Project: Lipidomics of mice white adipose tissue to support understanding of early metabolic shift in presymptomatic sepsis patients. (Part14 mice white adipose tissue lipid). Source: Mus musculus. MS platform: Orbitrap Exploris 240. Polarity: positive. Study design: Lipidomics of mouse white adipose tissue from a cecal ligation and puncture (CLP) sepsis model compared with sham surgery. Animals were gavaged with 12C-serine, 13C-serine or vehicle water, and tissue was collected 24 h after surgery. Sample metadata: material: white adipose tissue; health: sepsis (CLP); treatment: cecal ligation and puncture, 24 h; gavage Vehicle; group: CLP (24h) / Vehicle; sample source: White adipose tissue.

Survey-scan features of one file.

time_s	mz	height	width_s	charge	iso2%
866	776.676	9.7e6	4	1	15
868	666.603	2.0e7	5	1	11
868	1368.384	1.2e8	3	1	-
868	1424.446	1.7e7	3	1	-
871	648.629	1.1e7	5	1	-
875	656.583	1.5e7	4	1	12
877	1188.373	4.1e7	4	1	-
877	687.554	1.6e7	5	1	13
877	724.645	1.3e7	5	1	12
877	682.598	8.5e7	4	1	12
877	738.660	2.7e7	5	1	14
879	708.614	1.2e8	5	1	17
879	764.676	3.6e7	5	1	15
879	713.569	2.2e7	6	1	12
879	736.643	1.8e7	5	1	-
879	750.661	1.7e7	5	1	15
879	729.543	1.1e7	5	1	20
879	790.692	1.4e7	7	1	19
880	734.629	4.6e7	7	1	-
880	739.585	1.1e7	7	1	13
881	1442.402	6.8e7	3	1	-
882	760.645	1.3e7	5	1	-
887	786.661	1.1e7	5	1	18
889	642.603	1.2e7	4	1	9
889	696.613	9.4e6	4	1	13
890	722.629	9.9e6	7	1	21
892	1262.393	2.6e7	4	1	-
896	650.645	1.9e7	4	1	12
898	772.685	2.3e7	6	1	13
898	699.596	2.1e7	12	1	14
901	710.629	2.2e7	8	1	14
902	912.767	1.3e7	5	1	-
902	792.708	1.3e7	6	1	15
903	736.645	3.5e7	6	1	17
904	762.661	3.4e7	6	1	21
905	1336.411	1.8e7	4	1	-
905	888.765	1.2e7	5	1	-
907	812.655	8.4e7	4	1	17
907	788.676	7.9e7	5	1	17
907	868.718	2.1e7	4	1	22
907	844.739	1.9e7	5	1	21
907	914.781	1.6e7	5	1	-
907	793.632	1.3e7	5	1	73
907	830.724	1.0e7	5	1	-
907	817.610	1.0e7	5	1	16
912	870.755	1.8e7	5	1	20
912	819.648	1.2e7	5	1	17
912	856.740	1.0e7	5	1	-
912	814.692	6.6e7	5	1	18
915	840.708	6.6e7	9	1	-
916	896.771	1.3e7	13	1	21
916	776.676	1.0e7	5	1	-
916	1410.430	1.1e7	3	1	-
916	845.663	1.1e7	7	1	18
918	802.692	1.4e7	8	1	-
920	866.723	2.0e8	5	1	20
920	922.786	3.9e7	5	1	22
920	871.679	2.1e7	4	1	19
920	908.770	1.8e7	4	1	-
920	887.653	1.1e7	4	1	24
920	828.707	1.5e7	8	1	-
920	914.781	1.4e7	11	1	-
922	916.739	1.8e7	6	1	-
922	892.739	4.0e8	5	1	22
922	948.801	7.1e7	4	1	23
922	934.786	2.3e7	5	1	26
922	897.694	2.3e7	5	1	20
922	910.786	1.6e7	5	1	21
922	921.772	1.3e7	5	-	-
922	913.668	1.2e7	5	1	24
922	918.810	9.6e6	17	1	-
923	854.723	5.8e7	5	1	19
923	738.661	1.8e7	6	1	13
924	890.780	1.6e7	7	1	-
924	942.755	4.9e7	5	1	25
925	916.796	2.1e7	7	1	-
926	764.676	1.2e8	5	1	15
926	820.738	3.6e7	5	1	17
926	806.723	1.1e7	5	1	12
926	832.739	2.0e7	5	1	-
926	795.647	1.6e7	5	1	16
927	790.692	2.7e8	5	1	17
927	846.754	6.8e7	5	1	18
929	880.739	1.6e7	5	1	-
930	816.707	7.4e8	5	1	17
930	872.770	1.6e8	5	1	20
930	858.755	3.6e7	5	1	-
930	821.663	3.1e7	5	1	16
930	837.637	1.4e7	5	1	20
932	918.754	2.4e8	4	1	-
932	944.770	3.8e7	4	1	35
932	974.817	2.8e7	4	1	25
933	898.786	1.9e8	6	1	20
933	884.771	3.4e7	5	1	-
933	847.679	2.5e7	5	1	21
933	863.652	1.1e7	5	1	27
934	842.723	1.0e9	6	1	19
934	968.770	1.9e7	5	1	-
935	778.691	1.3e7	7	1	-
936	924.801	3.5e8	5	1	21
936	910.787	4.4e7	4	1	-
936	873.694	2.9e7	4	1	21
936	889.669	1.3e7	5	1	31
936	868.739	2.4e9	5	1	19
937	804.707	2.4e7	8	1	18
939	894.754	3.9e9	5	1	21
940	950.817	4.4e8	6	1	26
940	935.780	1.0e7	5	-	-
940	936.802	5.1e7	7	1	-
940	899.710	3.1e7	7	1	20
940	915.684	1.5e7	7	1	27
941	944.770	3.6e8	4	1	24
941	830.723	9.9e7	5	1	18
941	1000.832	3.7e7	4	1	32
941	887.790	1.5e7	5	-	-
942	912.802	4.0e7	6	1	19
943	856.739	1.8e8	7	1	20
943	898.782	2.3e7	4	-	-
943	970.786	2.1e7	6	1	-
943	978.842	1.4e7	13	-	-
944	822.754	2.7e7	4	1	16
945	766.692	7.4e7	5	1	14
945	882.754	2.0e8	4	1	22
945	848.770	1.0e8	5	1	17
945	938.816	2.9e7	4	1	26
945	834.755	1.2e7	4	1	19
946	792.707	4.4e8	5	1	16
946	906.755	1.2e7	7	1	-
947	874.786	2.0e8	5	1	19
947	860.770	2.4e7	4	1	18
947	1002.847	1.6e7	4	1	-
947	823.679	1.3e7	4	1	17
947	818.723	1.3e9	4	1	18
947	920.770	7.1e8	5	1	23
947	946.786	2.3e8	4	1	28
947	976.832	5.3e7	8	1	-
948	886.786	2.7e7	5	1	25
948	849.695	1.5e7	4	1	-
948	908.770	1.2e7	5	1	-
949	844.739	3.0e9	5	1	19
949	900.801	2.6e8	5	1	21
949	547.472	9.5e6	5	1	-
951	870.754	5.2e9	5	1	20
951	912.803	2.3e7	5	1	-
951	573.488	2.3e7	5	1	-
951	875.711	1.1e7	4	-	-
951	926.817	2.7e8	5	1	20
951	972.801	2.3e7	3	1	-
951	853.728	1.2e7	5	1	-
951	876.713	1.0e7	3	-	-
954	896.770	7.0e9	6	1	21
954	952.833	3.2e8	8	1	27
954	202.078	7.4e7	15	-	-
954	599.503	4.3e7	6	1	-
954	897.866	2.0e7	5	-	-
954	897.623	1.2e7	6	-	-
954	937.796	1.0e7	8	-	-
954	224.196	1.0e7	6	-	-
955	879.740	1.9e7	5	1	-
955	897.923	9.6e6	5	-	-
957	938.819	2.6e7	11	1	-
957	920.770	3.2e8	4	1	-
958	946.786	3.4e8	4	1	-
958	806.723	3.5e7	5	1	12
958	976.833	2.1e7	5	1	-
958	1002.850	2.0e7	5	1	-
958	901.727	1.4e7	9	1	-
959	832.739	2.0e8	5	1	19
959	888.801	3.2e7	11	1	17
959	972.803	1.8e7	6	1	-
961	858.755	1.0e9	4	1	19
961	914.817	1.5e8	4	1	21
961	901.804	1.5e7	5	-	-
961	884.770	1.1e9	5	1	21
961	940.833	1.4e8	4	1	22
963	1004.864	3.8e7	5	1	35
963	934.786	1.2e7	6	1	-
963	948.801	4.4e8	5	1	25
963	978.848	9.9e7	8	1	26
963	974.816	2.3e7	7	1	-
963	908.770	1.8e7	7	1	-
963	964.832	1.4e7	8	1	-
963	966.848	1.3e7	4	1	39
963	768.708	9.7e6	3	1	-
964	922.786	1.4e9	4	1	23
964	794.723	2.1e8	3	1	15
964	910.786	1.2e8	4	1	26
964	850.786	3.9e7	3	1	15
964	862.784	1.1e7	3	1	-
965	820.739	1.0e9	4	1	18
965	876.801	1.1e8	4	1	18
966	902.817	1.7e8	5	1	23
967	846.754	3.1e9	5	1	18
967	573.488	1.9e7	4	1	-
967	549.488	1.1e7	4	-	-
967	872.770	4.0e9	8	1	20
967	928.832	2.0e8	10	1	23
967	575.503	2.4e7	5	1	-
968	873.684	1.5e7	6	-	-
971	599.504	1.5e7	7	-	-
